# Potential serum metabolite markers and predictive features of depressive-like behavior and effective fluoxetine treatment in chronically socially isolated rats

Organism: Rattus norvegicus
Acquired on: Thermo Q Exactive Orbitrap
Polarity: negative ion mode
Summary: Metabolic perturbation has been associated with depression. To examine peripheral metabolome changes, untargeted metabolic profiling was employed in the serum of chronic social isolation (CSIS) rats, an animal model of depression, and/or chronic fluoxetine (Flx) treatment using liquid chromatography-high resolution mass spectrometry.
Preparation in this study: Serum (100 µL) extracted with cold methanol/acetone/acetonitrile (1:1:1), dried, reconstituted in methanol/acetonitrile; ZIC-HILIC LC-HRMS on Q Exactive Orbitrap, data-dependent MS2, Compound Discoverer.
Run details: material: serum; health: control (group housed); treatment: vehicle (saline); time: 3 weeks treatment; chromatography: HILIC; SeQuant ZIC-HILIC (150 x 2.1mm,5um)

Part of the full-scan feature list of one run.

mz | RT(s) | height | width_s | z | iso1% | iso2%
314.0816 | 264 | 8.6e4 | 17 | - | - | -
166.0519 | 264 | 6.6e4 | 63 | - | - | -
317.0698 | 264 | 6.5e4 | 20 | - | - | -
218.9973 | 264 | 5.5e4 | 17 | - | - | -
142.0520 | 264 | 5.3e4 | 23 | - | - | -
195.0603 | 264 | 4.3e4 | 13 | - | - | -
231.0988 | 264 | 4.2e4 | 17 | - | - | -
341.1172 | 264 | 3.4e4 | 13 | - | - | -
405.2131 | 264 | 3.3e4 | 30 | - | - | -
89.0310 | 264 | 2.8e4 | 26 | - | - | -
297.0912 | 264 | 2.5e4 | 13 | - | - | -
716.2783 | 264 | 2.3e4 | 13 | - | - | -
371.1283 | 264 | 1.6e4 | 13 | - | - | -
129.0570 | 267 | 3.4e5 | 60 | - | - | -
227.9977 | 267 | 3.1e5 | 17 | 1 | 10 | 5
398.1011 | 267 | 7.7e4 | 23 | 1 | 20 | 35
297.1190 | 267 | 7.0e4 | 13 | - | - | -
558.1657 | 267 | 5.5e4 | 20 | - | - | -
733.2816 | 267 | 4.2e4 | 10 | - | - | -
377.1457 | 267 | 3.7e4 | 16 | - | - | -
101.9348 | 267 | 2.8e4 | 103 | - | - | -
287.0443 | 267 | 2.6e4 | 20 | - | - | -
273.0423 | 267 | 2.6e4 | 59 | - | - | -
80.9651 | 267 | 2.5e4 | 10 | - | - | -
293.1760 | 267 | 2.0e4 | 46 | - | - | -
343.1398 | 267 | 2.0e4 | 23 | - | - | -
164.8919 | 267 | 1.5e4 | 30 | - | - | -
179.0569 | 267 | 1.3e4 | 92 | - | - | -
269.9473 | 267 | 1.3e4 | 16 | - | - | -
69.0345 | 267 | 1.1e4 | 33 | - | - | -
677.1060 | 270 | 2.0e5 | 17 | 1 | 38 | -
176.0573 | 270 | 2.0e5 | 20 | - | - | -
390.0679 | 270 | 2.0e5 | 17 | - | - | -
711.3008 | 270 | 1.7e5 | 17 | 1 | 33 | -
75.0089 | 270 | 1.5e5 | 63 | - | - | -
303.0180 | 270 | 9.6e4 | 23 | - | - | -
335.1347 | 270 | 8.3e4 | 17 | - | - | -
151.0410 | 270 | 7.1e4 | 17 | - | - | -
246.0077 | 270 | 6.8e4 | 20 | - | - | -
363.0491 | 270 | 6.3e4 | 17 | - | - | -
199.0387 | 270 | 5.4e4 | 33 | - | - | -
269.9608 | 270 | 4.4e4 | 23 | - | - | -
503.1040 | 270 | 4.3e4 | 17 | - | - | -
429.9909 | 270 | 3.5e4 | 13 | - | - | -
611.1111 | 270 | 3.4e4 | 33 | - | - | -
590.1547 | 270 | 2.8e4 | 17 | - | - | -
722.2490 | 270 | 1.9e4 | 17 | - | - | -
548.1446 | 274 | 6.3e4 | 17 | - | - | -
212.0337 | 274 | 3.6e4 | 13 | - | - | -
581.3327 | 274 | 3.5e4 | 30 | - | - | -
483.1193 | 274 | 3.3e4 | 13 | - | - | -
398.9355 | 274 | 2.9e4 | 30 | - | - | -
145.0154 | 274 | 2.0e4 | 26 | - | - | -
278.0701 | 274 | 1.8e4 | 47 | - | - | -
157.0153 | 277 | 8.7e4 | 43 | - | - | -
677.0309 | 277 | 5.6e4 | 23 | - | - | -
212.0227 | 277 | 4.7e4 | 27 | - | - | -
211.9785 | 277 | 3.9e4 | 13 | - | - | -
724.2658 | 277 | 3.8e4 | 30 | - | - | -
389.0661 | 277 | 3.6e4 | 13 | - | - | -
498.1005 | 277 | 2.1e4 | 27 | - | - | -
132.0466 | 280 | 5.3e5 | 20 | 1 | 7 | -
229.9766 | 280 | 3.8e5 | 20 | 1 | 12 | -
79.9568 | 280 | 3.6e5 | 20 | - | - | -
388.0345 | 280 | 3.4e5 | 20 | 1 | 16 | -
496.2738 | 280 | 2.1e5 | 40 | 1 | 33 | -
638.0215 | 280 | 2.0e5 | 17 | 1 | 29 | -
162.8401 | 280 | 1.4e5 | 23 | - | - | -
160.8430 | 280 | 1.4e5 | 27 | - | - | -
136.8928 | 280 | 1.3e5 | 30 | - | - | -
80.9655 | 280 | 1.1e5 | 17 | - | - | -
345.0551 | 280 | 1.0e5 | 17 | - | - | -
178.8813 | 280 | 1.0e5 | 23 | - | - | -
709.2841 | 280 | 7.9e4 | 27 | 1 | 46 | -
74.6774 | 280 | 7.7e4 | 10 | - | - | -
327.0445 | 280 | 6.8e4 | 20 | - | - | -
199.8057 | 280 | 6.7e4 | 63 | - | - | -
135.8959 | 280 | 5.7e4 | 30 | - | - | -
180.8796 | 280 | 4.5e4 | 37 | - | - | -
163.9093 | 280 | 4.5e4 | 27 | - | - | -
491.0801 | 280 | 4.4e4 | 20 | - | - | -
157.8729 | 280 | 4.3e4 | 27 | - | - | -
164.8370 | 280 | 4.3e4 | 23 | - | - | -
93.0101 | 280 | 4.0e4 | 40 | - | - | -
794.3432 | 280 | 3.8e4 | 17 | - | - | -
360.0395 | 280 | 3.5e4 | 20 | - | - | -
725.2733 | 280 | 3.0e4 | 20 | - | - | -
210.9945 | 280 | 3.0e4 | 23 | - | - | -
409.0235 | 280 | 2.8e4 | 23 | - | - | -
196.0082 | 280 | 2.8e4 | 13 | - | - | -
718.5210 | 280 | 2.8e4 | 27 | - | - | -
170.8343 | 280 | 2.5e4 | 40 | - | - | -
276.0183 | 280 | 2.5e4 | 17 | - | - | -
132.9014 | 280 | 2.4e4 | 30 | - | - | -
618.2226 | 280 | 2.4e4 | 27 | - | - | -
448.9891 | 280 | 2.3e4 | 30 | - | - | -
81.9527 | 280 | 2.3e4 | 13 | - | - | -
125.8743 | 280 | 2.3e4 | 27 | - | - | -
169.8350 | 280 | 2.1e4 | 20 | - | - | -
168.8372 | 280 | 1.9e4 | 20 | - | - | -
